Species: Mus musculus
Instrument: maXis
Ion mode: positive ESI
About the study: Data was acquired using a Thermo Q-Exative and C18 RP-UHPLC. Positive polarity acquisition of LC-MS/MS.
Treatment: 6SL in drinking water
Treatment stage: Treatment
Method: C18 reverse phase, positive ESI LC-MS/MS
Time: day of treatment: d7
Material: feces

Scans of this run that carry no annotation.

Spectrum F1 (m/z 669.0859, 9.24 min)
115.071 [2]  175.129 [2]  177.104 [2]  319.162 [2]  389.236 [2]  391.215 [2]  419.249 [2]  521.310 [2]  563.353 [2]  666.068 [2]  666.398 [2]  666.720 [3]  667.381 [3]  669.082 [100]

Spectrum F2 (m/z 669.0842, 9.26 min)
115.071 [3]  133.081 [2]  313.188 [2]  349.170 [2]  410.235 [2]  425.247 [2]  435.245 [2]  447.257 [2]  477.292 [2]  534.301 [2]  666.058 [2]  666.725 [3]  667.384 [4]  669.083 [100]

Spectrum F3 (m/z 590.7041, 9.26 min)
117.089 [3]  175.127 [4]  371.228 [3]  389.239 [4]  391.218 [3]  429.262 [2]  447.275 [6]  493.285 [4]  505.320 [3]  587.857 [3]  588.107 [5]  588.357 [5]  588.859 [2]  590.702 [100]

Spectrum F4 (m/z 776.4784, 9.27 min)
117.084 [6]  175.127 [3]  233.167 [4]  331.201 [4]  389.244 [4]  391.217 [3]  447.271 [4]  491.303 [5]  549.338 [4]  665.422 [3]  721.461 [3]  722.097 [4]  725.439 [3]  776.480 [100]

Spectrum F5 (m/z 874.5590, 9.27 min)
99.076 [3]  175.127 [3]  186.116 [1]  233.166 [3]  244.156 [1]  389.241 [2]  449.253 [1]  450.260 [1]  503.299 [1]  505.314 [1]  507.293 [1]  564.361 [1]  681.412 [1]  874.560 [100]

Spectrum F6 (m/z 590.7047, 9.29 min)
117.086 [3]  157.118 [3]  313.191 [3]  331.194 [3]  380.237 [3]  381.226 [3]  389.238 [6]  391.221 [3]  439.270 [3]  447.276 [5]  503.307 [3]  588.104 [4]  588.605 [3]  590.703 [100]

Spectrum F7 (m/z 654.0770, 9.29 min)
87.041 [3]  117.086 [2]  313.187 [2]  347.192 [2]  389.234 [2]  405.227 [3]  449.257 [2]  476.284 [2]  563.349 [2]  629.378 [2]  651.394 [3]  651.712 [2]  652.063 [3]  654.074 [100]

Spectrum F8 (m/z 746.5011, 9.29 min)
117.086 [96]  175.127 [55]  233.167 [26]  313.188 [32]  331.200 [34]  389.238 [82]  447.277 [100]  505.317 [80]  506.323 [29]  561.343 [26]  563.358 [63]  621.398 [45]  679.438 [46]  737.478 [32]

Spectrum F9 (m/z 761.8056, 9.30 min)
175.129 [2]  757.490 [10]  757.993 [93]  758.496 [100]  758.604 [2]  758.996 [40]  759.498 [23]  760.001 [4]  761.807 [60]

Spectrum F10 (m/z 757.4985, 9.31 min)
157.119 [1]  175.130 [1]  331.204 [1]  389.241 [2]  447.279 [1]  448.283 [1]  505.324 [2]  506.324 [1]  563.361 [2]  621.403 [1]  679.444 [1]  732.461 [1]  732.794 [1]  757.499 [100]

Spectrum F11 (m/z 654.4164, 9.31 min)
87.041 [2]  99.077 [2]  117.087 [3]  175.128 [3]  177.112 [2]  389.237 [2]  391.221 [2]  393.198 [2]  433.267 [2]  523.294 [2]  637.392 [2]  639.371 [2]  651.725 [2]  654.415 [100]

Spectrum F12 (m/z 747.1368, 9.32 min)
117.088 [16]  175.129 [9]  233.168 [6]  331.199 [7]  389.242 [14]  447.282 [17]  448.283 [7]  505.323 [16]  563.361 [12]  564.362 [6]  621.400 [10]  679.444 [10]  737.485 [8]  747.137 [100]

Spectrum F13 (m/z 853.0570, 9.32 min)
99.075 [1]  117.087 [1]  175.128 [1]  233.168 [1]  387.237 [1]  463.278 [2]  505.322 [2]  521.310 [1]  563.357 [2]  579.354 [2]  607.388 [1]  637.397 [1]  753.477 [2]  853.057 [100]

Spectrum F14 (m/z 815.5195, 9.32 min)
117.088 [2]  175.130 [2]  233.168 [4]  303.164 [2]  389.238 [2]  447.280 [3]  505.314 [2]  563.367 [2]  679.434 [2]  761.810 [2]  762.147 [4]  786.519 [2]  787.028 [2]  815.521 [100]

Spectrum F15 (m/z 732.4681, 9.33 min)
89.057 [2]  99.079 [2]  108.085 [2]  144.076 [2]  157.121 [2]  175.128 [3]  233.168 [1]  405.242 [2]  410.246 [2]  673.445 [2]  729.474 [2]  729.778 [2]  730.438 [2]  732.468 [100]

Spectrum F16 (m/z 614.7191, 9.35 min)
133.082 [5]  255.146 [5]  289.129 [6]  331.202 [7]  381.232 [6]  389.241 [7]  393.207 [4]  419.246 [5]  446.269 [5]  453.286 [9]  534.359 [5]  595.388 [6]  596.062 [5]  614.718 [100]

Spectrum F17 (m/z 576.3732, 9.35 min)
115.072 [8]  157.119 [12]  317.142 [6]  331.203 [9]  389.246 [6]  417.253 [6]  433.235 [7]  447.285 [12]  475.308 [9]  491.275 [8]  495.310 [6]  563.365 [11]  567.353 [6]  576.371 [100]

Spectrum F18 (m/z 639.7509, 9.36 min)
99.079 [2]  117.089 [3]  175.131 [2]  313.196 [2]  363.191 [2]  389.245 [3]  407.218 [2]  447.285 [3]  505.329 [2]  537.319 [2]  563.370 [2]  624.642 [2]  637.408 [2]  639.750 [100]

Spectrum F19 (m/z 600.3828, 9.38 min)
117.088 [8]  331.208 [7]  361.182 [4]  389.243 [6]  393.207 [4]  419.255 [4]  435.243 [4]  440.270 [4]  453.261 [5]  453.287 [4]  477.276 [4]  563.368 [4]  593.372 [4]  600.381 [100]

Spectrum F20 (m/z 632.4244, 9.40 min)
117.089 [97]  133.084 [49]  173.098 [71]  305.156 [63]  363.195 [65]  389.248 [99]  447.290 [100]  467.300 [48]  483.292 [56]  595.366 [53]  610.069 [61]  621.414 [55]  629.405 [60]  629.739 [73]

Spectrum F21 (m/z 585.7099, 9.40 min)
117.091 [10]  332.209 [6]  373.239 [5]  380.236 [5]  389.246 [5]  396.231 [5]  402.231 [5]  429.277 [6]  431.266 [6]  433.237 [6]  447.289 [10]  461.275 [5]  566.038 [5]  585.709 [100]

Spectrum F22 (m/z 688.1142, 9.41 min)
115.075 [2]  117.089 [3]  133.084 [3]  177.107 [2]  377.207 [2]  419.253 [2]  449.267 [2]  565.352 [2]  623.388 [2]  639.748 [2]  685.428 [2]  685.759 [3]  686.098 [3]  688.113 [100]

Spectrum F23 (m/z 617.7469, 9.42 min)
117.091 [39]  313.194 [46]  345.200 [52]  374.222 [67]  389.247 [100]  432.269 [46]  435.251 [44]  447.290 [69]  477.986 [37]  493.292 [37]  505.327 [51]  551.329 [38]  614.728 [41]  615.058 [42]

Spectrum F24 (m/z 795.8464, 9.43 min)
117.089 [10]  175.131 [6]  375.230 [8]  389.248 [9]  433.274 [6]  447.288 [9]  491.313 [8]  505.328 [6]  621.410 [6]  665.440 [7]  757.517 [5]  793.519 [26]  794.020 [19]  795.847 [100]

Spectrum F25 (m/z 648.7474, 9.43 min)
133.087 [4]  144.076 [5]  175.129 [4]  389.244 [4]  391.234 [4]  418.246 [4]  447.287 [6]  449.233 [6]  621.400 [4]  624.740 [11]  625.071 [10]  629.743 [6]  630.082 [6]  648.746 [100]

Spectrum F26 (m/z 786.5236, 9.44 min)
115.073 [1]  117.088 [1]  175.130 [1]  371.235 [1]  389.245 [2]  447.285 [2]  505.323 [2]  563.362 [2]  621.404 [1]  679.448 [1]  766.151 [1]  766.492 [1]  766.821 [1]  786.525 [100]

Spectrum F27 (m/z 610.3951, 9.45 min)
115.071 [1]  117.090 [2]  186.118 [2]  331.200 [1]  371.231 [2]  389.245 [2]  390.250 [1]  391.223 [1]  409.258 [1]  410.253 [2]  447.286 [2]  505.323 [2]  563.363 [3]  610.395 [100]

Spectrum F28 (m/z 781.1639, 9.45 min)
117.089 [6]  175.129 [3]  186.119 [5]  233.170 [5]  331.208 [6]  389.244 [7]  447.284 [10]  505.323 [5]  563.362 [8]  621.409 [6]  622.412 [4]  679.449 [5]  737.486 [4]  781.163 [100]

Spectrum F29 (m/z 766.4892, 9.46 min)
99.079 [2]  108.083 [3]  115.074 [2]  117.088 [4]  133.083 [2]  157.120 [2]  175.129 [3]  425.262 [2]  440.258 [2]  534.329 [2]  549.333 [2]  712.444 [2]  718.127 [2]  766.489 [100]

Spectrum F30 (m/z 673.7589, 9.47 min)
87.041 [1]  99.078 [1]  117.087 [2]  133.082 [2]  175.129 [1]  177.108 [2]  389.236 [2]  419.248 [1]  447.279 [2]  505.320 [1]  563.349 [1]  670.738 [1]  672.165 [2]  673.758 [100]

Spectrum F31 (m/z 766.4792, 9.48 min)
87.041 [1]  115.072 [2]  117.087 [4]  144.072 [3]  175.128 [3]  188.097 [1]  419.242 [1]  449.259 [1]  483.790 [1]  498.786 [1]  563.337 [1]  764.134 [1]  764.482 [2]  766.479 [100]

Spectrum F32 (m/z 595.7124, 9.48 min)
117.086 [3]  233.165 [2]  313.190 [2]  371.230 [3]  388.227 [2]  389.238 [4]  391.221 [2]  405.238 [2]  447.277 [3]  477.292 [2]  503.304 [2]  505.313 [2]  563.352 [2]  595.711 [100]

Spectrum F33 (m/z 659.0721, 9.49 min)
117.084 [2]  157.114 [2]  347.184 [2]  389.229 [2]  391.208 [2]  419.244 [2]  447.270 [2]  453.269 [2]  463.262 [1]  477.278 [2]  563.351 [2]  581.319 [2]  639.377 [2]  659.071 [100]

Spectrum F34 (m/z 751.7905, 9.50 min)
157.116 [1]  166.080 [2]  177.106 [2]  405.226 [2]  411.232 [1]  447.262 [2]  476.277 [1]  579.337 [1]  623.368 [1]  653.382 [1]  695.419 [2]  697.755 [2]  705.409 [1]  751.791 [100]

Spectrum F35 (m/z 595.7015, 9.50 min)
103.034 [2]  117.086 [3]  133.080 [2]  375.175 [2]  388.222 [2]  389.229 [4]  417.245 [4]  431.233 [2]  446.261 [2]  446.760 [2]  447.270 [4]  505.313 [2]  592.363 [2]  595.701 [100]

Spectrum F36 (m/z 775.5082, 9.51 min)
117.085 [63]  175.124 [34]  233.164 [31]  331.193 [40]  389.232 [81]  447.270 [84]  505.310 [100]  563.348 [76]  619.370 [30]  621.388 [69]  679.424 [51]  737.463 [38]  751.793 [39]  752.119 [29]

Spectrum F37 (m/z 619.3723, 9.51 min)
361.163 [5]  389.228 [6]  391.958 [3]  393.952 [5]  413.956 [5]  447.269 [7]  455.968 [4]  475.971 [5]  477.964 [7]  539.979 [14]  557.990 [6]  563.346 [4]  617.113 [4]  619.372 [100]

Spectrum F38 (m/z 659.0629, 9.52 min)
115.067 [1]  117.083 [2]  157.113 [1]  175.121 [1]  389.225 [1]  447.263 [2]  454.254 [1]  454.755 [1]  483.273 [1]  505.303 [2]  563.342 [1]  653.371 [1]  656.368 [1]  659.062 [100]

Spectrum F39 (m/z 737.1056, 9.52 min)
99.074 [1]  115.066 [2]  133.077 [2]  157.112 [1]  333.169 [1]  363.172 [1]  388.208 [1]  389.208 [1]  425.235 [1]  683.071 [2]  688.741 [1]  689.067 [1]  735.095 [1]  737.106 [100]

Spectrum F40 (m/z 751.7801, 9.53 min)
115.068 [2]  117.083 [2]  133.078 [2]  505.291 [1]  519.300 [1]  523.284 [1]  534.305 [1]  549.309 [2]  607.351 [2]  623.363 [1]  659.055 [2]  697.738 [3]  748.767 [1]  751.781 [100]

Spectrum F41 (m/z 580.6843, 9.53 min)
108.079 [2]  115.067 [3]  117.083 [2]  166.086 [2]  347.190 [3]  361.196 [3]  389.222 [4]  419.237 [3]  438.246 [2]  447.261 [5]  448.263 [2]  453.270 [2]  578.684 [2]  580.683 [100]

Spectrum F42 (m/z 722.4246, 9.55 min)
117.081 [1]  133.076 [1]  175.120 [1]  377.185 [1]  381.207 [1]  424.239 [1]  446.252 [1]  476.261 [1]  479.242 [1]  668.392 [1]  673.729 [1]  674.057 [1]  720.069 [1]  722.425 [100]

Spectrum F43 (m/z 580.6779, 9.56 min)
115.065 [2]  117.080 [3]  147.090 [2]  347.178 [2]  389.223 [2]  409.249 [3]  409.744 [2]  445.250 [2]  446.247 [2]  447.260 [2]  492.294 [3]  505.297 [3]  563.332 [2]  580.677 [100]

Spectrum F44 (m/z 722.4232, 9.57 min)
89.053 [1]  115.067 [1]  405.212 [1]  417.231 [1]  435.217 [1]  453.253 [2]  482.274 [1]  491.280 [1]  505.292 [2]  533.299 [1]  563.321 [1]  711.387 [1]  717.155 [1]  722.423 [100]

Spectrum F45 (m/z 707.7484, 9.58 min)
117.081 [2]  133.075 [2]  175.117 [2]  363.174 [2]  389.217 [1]  396.207 [1]  419.226 [1]  447.226 [1]  479.246 [1]  658.710 [2]  659.053 [2]  681.392 [1]  704.727 [1]  707.749 [100]

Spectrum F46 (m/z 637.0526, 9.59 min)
117.082 [93]  233.157 [61]  313.173 [60]  380.220 [66]  389.220 [100]  432.234 [83]  433.238 [56]  435.219 [77]  447.261 [100]  461.253 [97]  490.275 [58]  609.334 [57]  634.035 [59]  634.368 [99]

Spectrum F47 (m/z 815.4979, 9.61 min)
99.072 [1]  117.084 [1]  175.120 [1]  331.185 [1]  389.224 [2]  447.260 [2]  505.297 [2]  563.335 [2]  621.373 [1]  679.414 [1]  737.446 [1]  771.120 [1]  795.488 [1]  815.501 [100]

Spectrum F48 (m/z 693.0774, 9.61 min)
115.066 [1]  117.083 [1]  133.077 [2]  175.123 [2]  177.099 [1]  419.231 [1]  447.265 [1]  504.291 [1]  505.294 [1]  644.048 [1]  644.380 [1]  690.060 [2]  691.064 [1]  693.078 [100]

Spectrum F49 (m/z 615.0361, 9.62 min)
87.036 [2]  99.075 [1]  108.077 [2]  117.083 [2]  175.120 [2]  313.180 [2]  371.215 [2]  389.223 [3]  405.214 [2]  447.260 [4]  505.298 [2]  563.334 [2]  593.344 [2]  615.034 [100]

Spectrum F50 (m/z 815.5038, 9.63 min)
117.083 [2]  186.111 [1]  313.174 [1]  389.226 [1]  447.261 [2]  505.297 [2]  563.334 [2]  621.375 [1]  679.412 [1]  680.412 [1]  737.450 [1]  770.782 [1]  771.126 [1]  815.505 [100]

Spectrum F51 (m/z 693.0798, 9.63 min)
108.080 [1]  117.083 [1]  175.121 [1]  349.154 [1]  377.189 [1]  395.224 [1]  405.223 [1]  417.229 [1]  432.237 [1]  435.225 [1]  505.297 [1]  563.324 [1]  690.923 [1]  693.080 [100]

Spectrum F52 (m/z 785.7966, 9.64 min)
117.083 [3]  133.077 [2]  144.065 [2]  177.104 [2]  446.246 [2]  451.215 [1]  453.263 [2]  454.249 [1]  477.274 [2]  505.285 [2]  737.107 [3]  737.445 [2]  741.423 [1]  785.796 [100]

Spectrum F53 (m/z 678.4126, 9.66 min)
117.083 [2]  133.078 [2]  175.123 [2]  389.226 [1]  396.216 [1]  405.218 [1]  439.253 [1]  447.264 [2]  541.316 [1]  675.393 [2]  675.649 [1]  675.894 [2]  676.402 [1]  678.412 [100]

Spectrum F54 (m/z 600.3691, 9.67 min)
87.038 [2]  117.084 [5]  175.123 [2]  313.181 [2]  389.227 [5]  405.222 [2]  419.237 [2]  447.269 [5]  463.259 [2]  505.307 [2]  535.313 [2]  563.344 [3]  593.353 [2]  600.366 [100]

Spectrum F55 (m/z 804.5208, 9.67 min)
117.084 [91]  157.114 [38]  175.123 [47]  233.161 [56]  389.226 [73]  447.267 [100]  505.303 [78]  563.345 [87]  621.380 [52]  679.418 [71]  737.461 [38]  757.128 [32]  800.817 [41]  801.154 [43]

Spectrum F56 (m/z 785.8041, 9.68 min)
117.084 [5]  166.078 [2]  177.105 [4]  519.806 [2]  692.763 [3]  693.081 [3]  727.443 [3]  731.434 [4]  732.093 [3]  737.447 [4]  741.443 [6]  741.782 [8]  742.112 [5]  785.805 [100]

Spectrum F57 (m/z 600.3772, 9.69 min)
115.070 [2]  117.085 [3]  331.193 [2]  389.235 [5]  424.252 [2]  429.268 [2]  447.273 [3]  448.272 [2]  453.268 [1]  477.289 [2]  482.288 [2]  505.312 [2]  535.317 [2]  600.376 [100]

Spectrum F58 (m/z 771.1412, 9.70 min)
117.085 [2]  166.082 [2]  210.110 [2]  491.288 [2]  535.313 [2]  549.330 [2]  717.431 [2]  723.449 [2]  726.783 [3]  727.116 [3]  742.136 [2]  767.472 [2]  768.464 [2]  771.143 [100]

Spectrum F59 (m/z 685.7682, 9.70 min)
133.079 [51]  177.104 [42]  349.169 [47]  360.195 [42]  380.229 [41]  389.227 [48]  409.248 [40]  447.268 [81]  476.277 [45]  505.300 [55]  563.342 [41]  663.409 [100]  663.744 [96]  664.084 [54]

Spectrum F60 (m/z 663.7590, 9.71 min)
108.082 [1]  117.087 [2]  133.085 [1]  175.127 [1]  177.105 [1]  389.239 [1]  432.258 [1]  447.282 [2]  460.278 [1]  461.275 [1]  505.319 [1]  563.359 [1]  621.401 [1]  663.758 [100]

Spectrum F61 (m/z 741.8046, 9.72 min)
117.087 [2]  133.082 [2]  347.194 [1]  395.236 [1]  419.249 [1]  449.262 [1]  477.282 [1]  493.287 [1]  512.306 [1]  687.753 [1]  692.771 [2]  693.440 [2]  739.457 [2]  741.804 [100]

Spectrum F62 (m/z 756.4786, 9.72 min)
87.042 [1]  99.076 [1]  133.084 [1]  215.158 [1]  302.162 [1]  393.196 [1]  433.270 [2]  447.272 [2]  461.273 [1]  476.285 [1]  491.298 [1]  498.294 [1]  754.829 [1]  756.479 [100]

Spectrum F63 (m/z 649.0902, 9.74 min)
99.079 [1]  117.089 [2]  175.131 [1]  313.192 [1]  389.243 [2]  410.245 [1]  433.267 [1]  447.287 [3]  468.287 [1]  505.322 [1]  526.328 [1]  551.328 [1]  563.369 [2]  649.089 [100]

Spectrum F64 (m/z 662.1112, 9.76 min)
117.088 [57]  175.129 [63]  233.169 [40]  389.243 [76]  432.261 [67]  447.284 [68]  461.278 [55]  505.323 [100]  563.363 [68]  621.404 [41]  622.409 [42]  658.425 [48]  658.751 [58]  659.091 [57]

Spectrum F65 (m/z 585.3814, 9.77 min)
117.088 [3]  317.185 [2]  322.192 [2]  373.737 [2]  389.243 [4]  431.267 [2]  431.776 [2]  447.282 [3]  491.310 [3]  505.323 [2]  549.351 [3]  563.361 [2]  583.866 [3]  585.382 [100]

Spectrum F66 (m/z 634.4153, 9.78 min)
115.073 [2]  117.090 [2]  175.131 [2]  388.237 [2]  389.245 [2]  433.262 [2]  447.282 [3]  449.267 [2]  505.323 [2]  621.406 [2]  631.648 [5]  631.896 [5]  632.402 [2]  634.413 [100]

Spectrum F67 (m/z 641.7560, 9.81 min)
117.089 [64]  175.127 [81]  333.178 [40]  371.235 [47]  389.239 [100]  409.253 [47]  410.242 [84]  438.276 [46]  439.269 [64]  447.278 [79]  449.260 [40]  468.286 [63]  497.309 [44]  505.320 [60]

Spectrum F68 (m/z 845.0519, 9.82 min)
175.127 [1]  389.237 [2]  447.277 [2]  505.316 [1]  563.361 [1]  621.396 [2]  737.478 [1]  790.162 [3]  790.493 [3]  790.826 [2]  791.158 [2]  795.517 [2]  843.539 [4]  845.053 [100]

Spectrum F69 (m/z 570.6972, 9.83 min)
108.085 [2]  186.117 [2]  233.167 [2]  331.200 [2]  342.206 [1]  380.234 [2]  389.240 [3]  409.753 [2]  438.277 [2]  447.274 [5]  467.286 [2]  505.316 [3]  563.359 [2]  570.697 [100]

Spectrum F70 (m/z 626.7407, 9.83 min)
117.086 [54]  175.126 [48]  233.166 [42]  347.190 [39]  379.225 [39]  388.228 [76]  389.237 [67]  405.231 [41]  417.248 [46]  446.767 [46]  447.277 [100]  463.267 [46]  467.295 [52]  475.285 [54]

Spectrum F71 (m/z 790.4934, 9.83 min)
117.085 [2]  133.081 [2]  144.072 [2]  393.192 [2]  439.271 [2]  489.291 [2]  505.308 [2]  527.304 [2]  712.443 [2]  741.451 [3]  741.804 [2]  742.128 [4]  783.481 [2]  790.494 [100]

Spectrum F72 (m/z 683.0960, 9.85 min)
115.069 [1]  117.085 [2]  175.127 [2]  233.164 [1]  405.232 [2]  417.246 [2]  419.245 [1]  447.271 [2]  505.305 [1]  563.353 [1]  621.389 [1]  634.395 [1]  679.422 [1]  683.096 [100]

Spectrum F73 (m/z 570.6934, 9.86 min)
117.084 [2]  184.879 [2]  313.186 [3]  331.198 [2]  371.221 [2]  389.236 [4]  429.272 [2]  438.266 [3]  447.277 [6]  448.275 [5]  505.316 [4]  563.349 [4]  565.351 [3]  570.692 [100]

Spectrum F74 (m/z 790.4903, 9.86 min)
103.037 [2]  108.079 [2]  144.070 [2]  166.082 [3]  177.106 [2]  712.100 [3]  712.439 [2]  741.795 [2]  742.136 [2]  746.133 [2]  746.466 [2]  746.797 [2]  747.149 [2]  790.493 [100]

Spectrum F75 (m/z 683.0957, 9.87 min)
117.087 [2]  133.081 [1]  233.167 [1]  374.211 [1]  377.198 [1]  389.235 [1]  419.240 [1]  435.236 [1]  505.313 [1]  521.302 [1]  563.353 [1]  635.058 [1]  679.430 [2]  683.096 [100]

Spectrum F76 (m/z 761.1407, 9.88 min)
115.070 [2]  117.085 [2]  133.080 [3]  177.103 [2]  388.228 [2]  417.247 [2]  432.250 [1]  461.270 [2]  579.348 [1]  681.413 [2]  712.106 [3]  712.443 [4]  712.778 [3]  761.140 [100]

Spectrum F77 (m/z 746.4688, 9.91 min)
117.086 [2]  133.081 [2]  381.220 [1]  403.229 [1]  410.241 [1]  447.271 [2]  504.302 [2]  519.309 [2]  526.320 [2]  697.436 [2]  697.777 [3]  698.105 [3]  698.436 [2]  746.469 [100]

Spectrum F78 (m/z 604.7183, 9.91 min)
115.071 [2]  117.086 [2]  175.127 [2]  371.223 [2]  375.225 [2]  389.238 [3]  429.265 [1]  433.260 [3]  447.274 [2]  489.796 [1]  491.305 [2]  505.319 [1]  563.353 [2]  604.716 [100]

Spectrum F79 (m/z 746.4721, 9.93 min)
87.039 [1]  99.076 [1]  175.126 [1]  177.106 [1]  454.268 [1]  477.287 [1]  535.323 [1]  609.355 [1]  697.434 [2]  697.780 [2]  698.103 [2]  698.440 [2]  709.439 [1]  746.471 [100]

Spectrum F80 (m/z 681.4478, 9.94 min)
319.160 [36]  377.201 [42]  389.236 [51]  432.254 [42]  447.280 [55]  461.279 [39]  505.315 [45]  563.354 [50]  621.395 [46]  677.754 [100]  678.089 [68]  678.427 [53]  678.755 [51]  679.437 [42]

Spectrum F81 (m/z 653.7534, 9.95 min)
115.071 [1]  117.087 [2]  347.195 [1]  380.231 [1]  389.237 [1]  438.273 [1]  446.269 [2]  447.278 [2]  463.274 [1]  475.288 [1]  505.316 [2]  621.400 [2]  651.411 [1]  653.753 [100]

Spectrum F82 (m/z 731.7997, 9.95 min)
117.087 [1]  381.219 [2]  410.239 [1]  417.249 [1]  419.248 [1]  447.276 [1]  449.261 [1]  468.283 [1]  609.358 [1]  682.767 [1]  683.435 [1]  683.764 [1]  695.428 [1]  731.800 [100]

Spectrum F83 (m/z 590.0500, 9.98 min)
108.083 [1]  117.087 [1]  175.126 [2]  313.193 [2]  331.201 [1]  351.214 [1]  389.240 [2]  438.275 [2]  447.280 [4]  467.292 [2]  505.320 [2]  545.351 [1]  563.362 [2]  590.050 [100]

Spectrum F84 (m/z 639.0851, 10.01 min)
115.073 [1]  117.088 [2]  233.169 [1]  361.210 [1]  389.242 [2]  409.264 [1]  424.261 [1]  447.284 [2]  477.295 [1]  482.301 [2]  505.323 [2]  593.370 [1]  621.405 [1]  639.084 [100]

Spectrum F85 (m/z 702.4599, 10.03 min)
117.089 [2]  133.082 [1]  347.195 [1]  375.234 [1]  389.239 [1]  403.241 [1]  446.275 [1]  447.284 [1]  563.368 [1]  637.401 [1]  653.426 [1]  653.762 [1]  654.096 [1]  702.460 [100]

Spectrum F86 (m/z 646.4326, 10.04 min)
175.132 [64]  380.238 [80]  389.247 [82]  405.238 [77]  409.259 [55]  417.257 [71]  446.276 [68]  447.286 [100]  467.298 [54]  475.297 [65]  504.821 [61]  505.323 [76]  533.341 [61]  624.074 [54]

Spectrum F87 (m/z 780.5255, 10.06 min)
349.186 [2]  439.283 [2]  493.307 [2]  563.353 [2]  702.482 [2]  702.820 [2]  726.146 [2]  731.489 [4]  731.825 [4]  732.166 [7]  732.502 [2]  732.822 [2]  777.525 [2]  780.526 [100]

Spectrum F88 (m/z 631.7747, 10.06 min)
366.234 [48]  380.251 [49]  389.253 [87]  395.255 [49]  409.271 [55]  419.263 [98]  424.276 [70]  431.279 [48]  438.288 [91]  447.296 [78]  453.296 [100]  453.795 [57]  482.317 [64]  593.384 [51]

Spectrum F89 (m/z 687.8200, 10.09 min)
117.094 [1]  157.125 [1]  175.138 [1]  313.207 [1]  389.263 [1]  391.251 [1]  447.311 [2]  453.305 [1]  497.336 [1]  505.351 [1]  563.391 [1]  621.438 [1]  639.122 [1]  687.819 [100]

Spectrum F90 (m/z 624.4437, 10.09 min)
87.048 [1]  313.210 [1]  389.262 [2]  402.271 [2]  431.290 [2]  433.289 [1]  447.309 [1]  478.007 [2]  505.352 [2]  540.022 [2]  541.028 [1]  549.378 [1]  622.050 [24]  624.443 [100]

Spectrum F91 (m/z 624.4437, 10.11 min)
313.210 [1]  331.218 [2]  375.247 [1]  389.263 [1]  433.292 [1]  447.310 [3]  460.816 [1]  478.008 [2]  540.025 [3]  558.033 [1]  563.393 [2]  621.441 [2]  622.051 [17]  624.444 [100]
